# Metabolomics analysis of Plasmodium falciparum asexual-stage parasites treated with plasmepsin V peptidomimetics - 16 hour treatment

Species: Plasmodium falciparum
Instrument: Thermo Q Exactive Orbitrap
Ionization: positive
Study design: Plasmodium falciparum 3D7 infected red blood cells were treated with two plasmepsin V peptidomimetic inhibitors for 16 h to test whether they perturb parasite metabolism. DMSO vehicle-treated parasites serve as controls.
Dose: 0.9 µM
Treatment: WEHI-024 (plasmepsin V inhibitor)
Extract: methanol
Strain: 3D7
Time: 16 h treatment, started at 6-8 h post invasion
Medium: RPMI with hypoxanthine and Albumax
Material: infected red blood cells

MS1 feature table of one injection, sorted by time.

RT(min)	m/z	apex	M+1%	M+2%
11.98	246.083	4.6e4	-	-
11.98	665.941	4.4e4	-	-
11.99	348.772	5.8e4	-	-
11.99	251.164	5.5e4	-	-
12.01	260.053	1.8e5	9	-
12.01	465.168	1.7e5	-	-
12.01	257.151	7.3e4	-	-
12.01	215.139	4.4e4	-	-
12.01	294.206	3.5e4	-	-
12.03	146.081	3.1e5	-	-
12.03	455.166	1.4e5	-	-
12.03	152.056	6.9e4	-	-
12.03	687.923	5.7e4	-	-
12.03	238.070	5.3e4	-	-
12.03	749.923	3.7e4	-	-
12.04	212.116	1.3e5	-	-
12.04	349.766	9.8e4	-	-
12.04	402.144	4.9e4	-	-
12.06	202.043	2.5e5	-	-
12.06	100.112	1.3e5	-	-
12.06	479.942	8.9e4	-	-
12.06	212.068	8.1e4	-	-
12.06	330.014	6.6e4	-	-
12.06	163.133	4.0e4	-	-
12.06	519.963	3.7e4	-	-
12.07	329.174	9.0e4	-	-
12.07	228.134	3.9e4	-	-
12.07	100.075	3.8e4	-	-
12.09	268.014	1.7e5	-	-
12.09	339.176	1.4e5	-	-
12.09	373.978	1.4e5	-	-
12.09	162.050	1.3e5	-	-
12.09	308.007	9.2e4	-	-
12.09	603.942	7.6e4	-	-
12.09	435.979	6.3e4	-	-
12.09	212.175	6.0e4	-	-
12.09	413.971	5.8e4	-	-
12.09	235.165	4.4e4	-	-
12.09	367.960	4.3e4	-	-
12.11	581.961	9.4e4	-	-
12.11	351.996	7.4e4	-	-
12.11	223.074	5.8e4	-	-
12.11	283.128	4.3e4	-	-
12.11	301.111	4.3e4	-	-
12.11	373.138	3.9e4	-	-
12.11	217.154	3.7e4	-	-
12.11	308.885	3.6e4	-	-
12.12	733.253	8.8e4	-	-
12.12	201.037	6.3e4	-	-
12.12	118.070	4.4e4	-	-
12.14	246.108	6.5e4	-	-
12.15	140.068	3.9e5	5	-
12.15	178.071	1.9e5	-	-
12.15	242.158	1.6e5	-	-
12.15	247.129	1.5e5	-	-
12.15	192.087	7.8e4	-	-
12.15	183.026	6.7e4	-	-
12.15	301.989	4.5e4	-	-
12.15	196.105	4.2e4	-	-
12.17	196.082	1.4e5	-	-
12.17	114.091	7.9e4	-	-
12.17	236.073	6.2e4	-	-
12.17	497.336	4.2e4	-	-
12.19	302.565	6.4e4	-	-
12.19	253.129	4.4e4	-	-
12.20	216.123	3.1e5	7	-
12.20	212.134	9.2e4	-	-
12.20	383.217	7.6e4	-	-
12.20	223.019	7.2e4	-	-
12.20	88.076	7.0e4	-	-
12.20	227.199	5.4e4	-	-
12.20	332.257	4.2e4	-	-
12.22	100.112	9.6e4	-	-
12.22	342.265	6.0e4	-	-
12.24	160.097	4.0e5	-	-
12.25	116.054	2.1e5	-	-
12.25	337.160	1.7e5	-	-
12.25	213.123	5.6e4	-	-
12.25	177.091	5.3e4	-	-
12.25	435.330	5.3e4	-	-
12.27	300.098	9.8e4	-	-
12.27	276.195	8.3e4	-	-
12.27	212.061	8.0e4	-	-
12.27	199.060	7.0e4	-	-
12.27	340.190	6.3e4	-	-
12.27	249.205	4.2e4	-	-
12.28	250.188	7.9e4	-	-
12.28	371.963	7.1e4	-	-
12.28	305.991	4.1e4	-	-
12.30	116.104	1.5e5	-	-
12.30	100.112	1.1e5	-	-
12.32	224.128	2.5e5	-	-
12.32	231.134	2.4e5	-	-
12.32	229.181	1.1e5	-	-
12.32	342.239	1.0e5	-	-
12.32	340.302	9.8e4	-	-
12.32	212.033	7.9e4	-	-
12.32	147.113	5.7e4	-	-
12.32	154.026	5.5e4	-	-
12.32	173.129	5.2e4	-	-
12.33	343.306	1.4e5	-	-
12.33	265.998	7.6e4	-	-
12.33	151.096	6.8e4	-	-
12.33	275.095	6.3e4	-	-
12.35	160.034	1.4e5	-	-
12.37	116.064	3.0e5	-	-
12.37	116.085	2.8e5	-	-
12.37	116.059	2.7e5	-	-
12.37	117.068	2.1e5	-	-
12.37	116.038	1.6e5	-	-
12.37	200.027	1.4e5	-	-
12.37	340.225	1.2e5	-	-
12.37	340.204	6.6e4	-	-
12.37	336.066	5.3e4	-	-
12.37	238.071	4.2e4	-	-
12.38	274.092	3.8e5	-	-
12.38	116.082	2.4e5	-	-
12.38	281.113	8.2e4	-	-
12.38	731.238	5.8e4	-	-
12.40	116.055	2.8e5	-	-
12.40	143.081	2.8e5	-	-
12.40	462.349	6.8e4	-	-
12.40	218.112	6.7e4	-	-
12.40	393.311	5.4e4	-	-
12.41	245.186	1.1e5	-	-
12.41	472.375	8.0e4	-	-
12.41	340.041	4.8e4	-	-
12.43	314.084	2.4e5	11	-
12.45	358.917	8.4e4	-	-
12.45	251.164	8.4e4	-	-
12.45	158.092	5.1e4	-	-
12.45	424.864	4.9e4	-	-
12.45	212.015	4.4e4	-	-
12.45	277.730	4.2e4	-	-
12.45	294.206	4.0e4	-	-
12.46	252.144	1.2e5	-	-
12.46	100.112	1.0e5	-	-
12.46	526.374	4.1e4	-	-
12.48	238.092	1.1e5	-	-
12.48	148.039	5.8e4	-	-
12.48	486.866	4.4e4	-	-
12.49	391.283	2.3e5	-	-
12.49	334.865	5.4e4	-	-
12.49	308.885	5.0e4	-	-
12.51	212.135	1.3e5	-	-
12.51	202.922	1.2e5	-	-
12.51	340.190	9.9e4	-	-
12.51	374.857	6.5e4	-	-
12.51	296.051	5.6e4	-	-
12.51	362.022	5.3e4	-	-
12.51	106.086	4.5e4	-	-
12.51	244.202	3.9e4	-	-
12.53	256.059	1.1e5	-	-
12.54	268.893	1.2e5	-	-
12.54	288.101	8.8e4	-	-
12.54	166.975	4.5e4	-	-
12.56	440.828	4.4e4	-	-
12.56	256.081	4.3e4	-	-
12.59	212.128	8.3e4	-	-
12.59	453.277	7.5e4	-	-
12.59	212.123	7.3e4	-	-
12.59	212.055	7.0e4	-	-
12.61	299.065	6.6e4	-	-
12.61	162.076	6.5e4	-	-
12.61	235.129	6.1e4	-	-
12.61	428.177	5.7e4	-	-
12.61	682.518	5.2e4	-	-
12.61	226.180	5.1e4	-	-
12.61	212.012	4.9e4	-	-
12.63	277.082	1.4e5	-	-
12.63	300.204	8.4e4	-	-
12.63	388.052	7.1e4	-	-
12.63	702.493	4.8e4	-	-
12.64	162.126	2.3e5	-	-
12.64	366.070	5.8e4	-	-
12.64	147.115	4.3e4	-	-
12.66	162.101	1.9e5	-	-
12.66	162.061	6.9e4	-	-
12.66	146.165	5.4e4	-	-
12.66	574.095	5.4e4	-	-
12.67	236.113	7.3e4	-	-
12.67	813.681	6.0e4	-	-
12.69	235.080	1.0e5	-	-
12.69	462.349	7.8e4	-	-
12.71	175.058	1.9e5	-	-
12.71	192.087	1.9e5	-	-
12.71	104.070	1.7e5	-	-
12.71	163.110	1.5e5	-	-
12.71	227.048	6.3e4	-	-
12.71	130.966	6.2e4	-	-
12.71	173.092	6.1e4	-	-
12.72	153.075	9.8e4	-	-
12.72	257.152	7.7e4	-	-
12.72	415.991	6.9e4	-	-
12.72	191.102	6.8e4	-	-
12.72	353.990	6.0e4	-	-
12.72	277.730	4.4e4	-	-
12.74	437.132	9.9e4	-	-
12.74	394.009	9.3e4	-	-
12.74	302.564	6.8e4	-	-
